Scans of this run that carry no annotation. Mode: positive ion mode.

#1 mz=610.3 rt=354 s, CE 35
strong (>30%): 448.2 397.2
medium (5-30%): 449.2 398.2 195.1 577.2 436.2 365.2 368.1 236.2 578.3
weak (<5%): 366.2 437.2 174.2 592.3 224.2 348.2 369.2

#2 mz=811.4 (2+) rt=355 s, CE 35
strong (>30%): 736.7 680.2 666.2
medium (5-30%): 737.5 723.1 1165.6 788.5 681.1 1164.6 1222.5 1066.5 667.2 793.2 1166.6
weak (<5%): 995.3 1065.6 1221.2 727.8

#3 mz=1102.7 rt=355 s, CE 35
strong (>30%): 666.2 665.2 1044.5 1084.5
medium (5-30%): 648.5 647.4 486.3 485.3 893.1 1043.8 339.2 608.3 514.4 607.2 505.5 834.2 580.3 536.3

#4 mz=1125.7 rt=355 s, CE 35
strong (>30%): 1067.5 1066.8
medium (5-30%): 1107.6 1068.6 996.5 1039.3
weak (<5%): 995.6 865.4 1106.6 1097.7 968.4 899.8 1097.0 1108.6 883.4 1063.2 950.6 1023.2

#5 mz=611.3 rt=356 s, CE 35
strong (>30%): 449.2 398.2 448.2 397.2 578.2
medium (5-30%): 450.3 399.3 366.2 195.2 437.1 369.1 236.2 579.3 365.2 436.2 367.4 368.2
weak (<5%): 593.3

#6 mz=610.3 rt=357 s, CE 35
strong (>30%): 448.2 397.2
medium (5-30%): 449.2 398.2 577.2 195.1 365.2 436.2 368.1 578.3 236.1
weak (<5%): 366.2 224.1 192.2 437.3 174.2 592.2 591.4

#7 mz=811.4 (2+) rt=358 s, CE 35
strong (>30%): 736.9 680.4
medium (5-30%): 1165.5 788.4 666.6 679.7 1222.5 723.6 722.8 1164.4 737.8 665.9 1066.5 1166.5 727.9
weak (<5%): 994.9 793.4 681.5

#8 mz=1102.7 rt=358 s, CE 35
strong (>30%): 666.3 665.2 1084.5 1044.3 648.2
medium (5-30%): 486.2 608.3 647.2 485.3 339.2 892.4 607.2 536.1 860.3 893.0 504.2 746.1 971.4

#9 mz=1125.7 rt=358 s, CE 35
strong (>30%): 1067.6
medium (5-30%): 1107.5 1066.6 996.6 1068.6 1039.7
weak (<5%): 1108.4 1039.0 865.5 1097.6 864.3 995.7 950.6 1063.6 1023.5 949.6 978.7

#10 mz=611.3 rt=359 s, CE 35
strong (>30%): 449.2 398.2 448.1 397.2
medium (5-30%): 578.3 450.3 195.1 437.1 366.2 399.3 369.2 368.4 579.3 236.2 196.2 365.2
weak (<5%): 436.1 367.3

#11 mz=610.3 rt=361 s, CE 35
strong (>30%): 448.1 397.2
medium (5-30%): 449.3 398.2 577.3 195.1 436.1 365.2 368.2 236.2 366.2 578.2
weak (<5%): 592.2 437.3 348.2 174.2 434.3 224.1

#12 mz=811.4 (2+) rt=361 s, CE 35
strong (>30%): 736.7 680.1
medium (5-30%): 737.5 666.1 1165.5 722.7 1164.4 788.2 681.0 1222.4 728.0 793.6 1166.5 1066.4 1221.5 1065.4 666.8 789.0

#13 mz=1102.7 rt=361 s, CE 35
strong (>30%): 666.3 665.1 1084.6
medium (5-30%): 486.2 1044.3 648.5 647.5 485.2 892.5 608.5 746.3 989.5 893.3 646.4 505.3 607.2 1044.9
weak (<5%): 504.1

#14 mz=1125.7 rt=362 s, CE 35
strong (>30%): 1067.6 1067.0 1107.5
medium (5-30%): 996.6 1068.6 1039.6 995.8
weak (<5%): 865.6 1097.6 1108.6 1106.7 1038.6 968.6 950.5 1063.6 864.6 1050.7 863.7

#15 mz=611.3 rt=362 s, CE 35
strong (>30%): 449.2 398.2 448.2 397.2
medium (5-30%): 578.3 450.3 399.2 195.1 437.1 366.2 579.2 236.2 196.2 436.2 369.3
weak (<5%): 368.3 593.3 592.2

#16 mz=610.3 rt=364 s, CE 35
strong (>30%): 448.2 397.2
medium (5-30%): 449.2 398.2 577.2 195.1 436.1 365.3 368.2 236.2 578.2
weak (<5%): 366.3 174.1 437.2 592.2 224.2 434.2 380.3

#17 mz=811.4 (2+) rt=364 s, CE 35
strong (>30%): 736.6 680.1
medium (5-30%): 1164.5 722.5 666.5 788.5 737.5 1165.5 665.7 680.9 1221.5 1222.5 1066.4 1065.4 727.6 787.7 793.0 793.8

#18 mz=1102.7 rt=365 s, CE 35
strong (>30%): 666.3 665.2 1084.5 1044.3
medium (5-30%): 648.3 647.2 485.3 486.3 608.3 860.3 892.3 339.2 537.1 893.2 607.2 599.3 505.1
weak (<5%): 858.9

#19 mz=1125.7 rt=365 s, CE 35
strong (>30%): 1067.6 1107.6
medium (5-30%): 1066.7 996.6 1068.6
weak (<5%): 1039.5 1097.5 995.5 1108.7 1106.5 1065.8 865.5 950.5 1023.7 864.4 949.6 883.5 1038.5

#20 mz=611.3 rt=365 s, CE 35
strong (>30%): 449.2 398.2 448.2 397.2
medium (5-30%): 578.2 450.2 195.1 399.3 366.2 437.1 369.2 436.2 236.2 365.2 196.2 579.2
weak (<5%): 368.2 367.2

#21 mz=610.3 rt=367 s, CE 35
strong (>30%): 448.2 397.2 449.2
medium (5-30%): 398.3 577.2 195.1 436.1 365.2 368.3 236.1 578.2 366.4
weak (<5%): 174.1 592.2 437.2 369.3 380.2 224.3

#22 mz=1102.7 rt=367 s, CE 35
strong (>30%): 666.2 665.2 1044.2 1084.5
medium (5-30%): 647.4 648.3 486.1 608.3 485.2 607.3 599.3 892.6 989.5 971.4 505.4 372.0
weak (<5%): 340.4 391.2

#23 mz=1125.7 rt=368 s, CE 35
strong (>30%): 1067.5
medium (5-30%): 1107.6 1066.4 996.6 1068.7 1039.5
weak (<5%): 995.4 1097.6 1063.6 865.5 950.6 1108.4 900.5 864.6 787.4 1050.4 769.4 883.5

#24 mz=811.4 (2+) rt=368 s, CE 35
strong (>30%): 736.6 680.5
medium (5-30%): 679.7 737.4 1164.4 666.5 788.1 1165.4 1221.4 723.1 665.8 728.0 1065.4 1066.4 722.3 1222.4 793.0
weak (<5%): 1223.4

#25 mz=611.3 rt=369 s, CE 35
strong (>30%): 449.2 398.2 448.2 397.2
medium (5-30%): 578.2 450.2 366.2 195.1 437.1 399.3 369.2 196.1 236.2 365.2
weak (<5%): 579.3 593.3 436.1 368.4

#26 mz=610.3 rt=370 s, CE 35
strong (>30%): 448.1 397.2
medium (5-30%): 449.2 577.2 398.3 195.1 365.3 436.1 368.2 236.2 578.3
weak (<5%): 366.3 174.2 592.2 348.3 434.1 591.2 336.3

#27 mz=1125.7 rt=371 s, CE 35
strong (>30%): 1067.6 1108.7
medium (5-30%): 1108.0

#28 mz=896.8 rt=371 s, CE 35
strong (>30%): 616.5 599.5 879.6 760.0
medium (5-30%): 601.1 840.4 780.9 613.8 586.3

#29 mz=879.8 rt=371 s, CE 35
strong (>30%): 599.5 597.6 830.4 861.6
medium (5-30%): 557.8 795.7 487.3 767.7 491.4 753.8 527.3 515.4 781.1 781.7 425.5 389.0 521.4 455.5

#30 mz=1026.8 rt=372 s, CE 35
strong (>30%): 780.7

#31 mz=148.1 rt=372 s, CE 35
strong (>30%): 130.1
medium (5-30%): 102.1
weak (<5%): 131.1 84.1

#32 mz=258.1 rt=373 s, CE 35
strong (>30%): 104.1

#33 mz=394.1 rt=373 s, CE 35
strong (>30%): 247.0
medium (5-30%): 148.1 173.0
weak (<5%): 130.1 296.1

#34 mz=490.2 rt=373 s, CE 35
strong (>30%): 148.1
weak (<5%): 343.1 386.1 386.9 403.8 294.0 342.1 359.1 296.1

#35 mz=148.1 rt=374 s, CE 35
strong (>30%): 130.1
medium (5-30%): 102.1
weak (<5%): 84.2

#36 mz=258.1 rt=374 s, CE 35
strong (>30%): 104.2

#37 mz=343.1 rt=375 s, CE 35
strong (>30%): 324.9
medium (5-30%): 289.1 181.2 307.1
weak (<5%): 162.9 279.3 315.0 272.2 301.2 326.0 109.1 165.0 127.2 263.8 244.8 242.0 312.9 145.2

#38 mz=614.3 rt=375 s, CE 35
strong (>30%): 482.2 289.2 595.8 238.4 481.0 413.9
medium (5-30%): 319.0 399.4

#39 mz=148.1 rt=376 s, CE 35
strong (>30%): 130.1
medium (5-30%): 102.1
weak (<5%): 84.2

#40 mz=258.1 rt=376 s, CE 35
strong (>30%): 104.2

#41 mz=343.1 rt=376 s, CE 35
strong (>30%): 325.1
medium (5-30%): 324.5 326.1 274.2 163.4
weak (<5%): 257.5 243.0 241.5 145.0 165.8 230.3 242.3 307.2 128.0 181.0 133.2 194.5

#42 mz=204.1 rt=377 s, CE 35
strong (>30%): 168.1 186.1 126.1 156.1 162.1 114.2 144.2 138.2
medium (5-30%): 96.2 97.2 84.3 108.1 127.2 98.1 187.1 85.1 176.2 150.0

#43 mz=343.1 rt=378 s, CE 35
strong (>30%): 324.8
medium (5-30%): 325.8 163.1 289.9 307.1 275.0 289.0 327.2 296.9 180.9 287.2
weak (<5%): 251.9 257.3 240.0 208.3 300.2 259.0 131.2

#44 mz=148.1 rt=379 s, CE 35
strong (>30%): 130.1
medium (5-30%): 102.1
weak (<5%): 84.2 131.1

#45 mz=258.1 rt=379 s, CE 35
strong (>30%): 104.2

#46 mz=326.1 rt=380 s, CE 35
strong (>30%): 269.2 289.9 282.0 272.0
medium (5-30%): 268.2 289.1 254.1 270.3 308.0 259.9 162.9 164.0 145.1 128.3 127.2 259.1 146.1
weak (<5%): 224.1

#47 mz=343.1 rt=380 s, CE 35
strong (>30%): 325.0 326.1
medium (5-30%): 289.0 324.3 127.1 290.1 163.1 180.9 307.2
weak (<5%): 242.0 268.9 167.2 258.7 271.2 187.4 274.2 161.6 298.4

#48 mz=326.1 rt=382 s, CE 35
strong (>30%): 269.1 289.9
medium (5-30%): 268.1 282.0 272.0 270.2 289.1
weak (<5%): 163.1 164.0 145.1 254.2 127.2 259.3 308.2 260.0 128.2 223.9 212.0

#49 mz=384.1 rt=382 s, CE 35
strong (>30%): 324.9
medium (5-30%): 288.9
weak (<5%): 288.3 163.1 270.8 145.2 307.0

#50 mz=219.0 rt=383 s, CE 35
strong (>30%): 201.2 132.2
medium (5-30%): 203.2 200.2 202.2 147.2 191.2 184.2 105.2 162.1 149.3
weak (<5%): 163.1 209.3 143.2 129.3 119.3 182.9 86.3

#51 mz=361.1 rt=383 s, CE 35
strong (>30%): 325.9 343.2 232.2 289.7 145.1 272.1 337.6 241.0 344.4
medium (5-30%): 342.2 324.9 286.0 329.0 254.2 164.1 181.3 158.5 175.4

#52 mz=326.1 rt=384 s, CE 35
strong (>30%): 269.2
medium (5-30%): 268.2 290.0 282.1 270.2 289.0 272.1
weak (<5%): 128.2 212.2 308.1 253.9 213.2 127.1 146.0 163.0 164.0 247.9 307.3

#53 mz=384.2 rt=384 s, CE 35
strong (>30%): 325.0
medium (5-30%): 289.0
weak (<5%): 271.1 127.1 247.2 286.2 259.2 304.6 366.1 263.2 287.6 348.1 135.3 275.2 310.1 175.0 186.2 204.2

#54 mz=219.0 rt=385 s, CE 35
strong (>30%): 201.2 132.2
medium (5-30%): 147.2 203.1 202.3 141.1 174.6 191.2 172.6 135.3 133.4 200.3 130.3 134.4 209.4 149.1 145.3 159.2

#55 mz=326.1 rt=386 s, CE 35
strong (>30%): 269.1 289.9 268.2
medium (5-30%): 282.0 272.0 270.3 259.7 308.1 236.2 289.0 253.9
weak (<5%): 163.1 164.2 128.0 213.2 224.2 146.1 212.1

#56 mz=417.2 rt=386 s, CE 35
strong (>30%): 255.0
medium (5-30%): 163.0 325.1
weak (<5%): 145.1 326.6 324.5 328.9 306.6 239.2 144.5

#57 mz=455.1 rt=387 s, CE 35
strong (>30%): 293.1 436.5 193.0 243.2
medium (5-30%): 338.7 370.1 419.8 302.7 363.2 253.2 274.5

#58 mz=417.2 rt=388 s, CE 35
strong (>30%): 254.9
medium (5-30%): 163.0 324.9
weak (<5%): 237.3 328.9 288.4

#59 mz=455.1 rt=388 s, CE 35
strong (>30%): 293.0 363.1
medium (5-30%): 338.6

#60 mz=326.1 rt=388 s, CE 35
strong (>30%): 269.2 290.0
medium (5-30%): 282.1 268.2 272.1 236.1 270.3 289.2 259.8 308.0 163.9 253.9
weak (<5%): 146.2 145.1 212.2 163.1 271.5 224.1

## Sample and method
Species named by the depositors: Spinacia oleracea
MS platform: LTQ-FT (Thermo Fisher Scientific)
This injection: cultivar: Wasesaradaakari; tissue: leaf; organism: Spinacia oleracea
Repository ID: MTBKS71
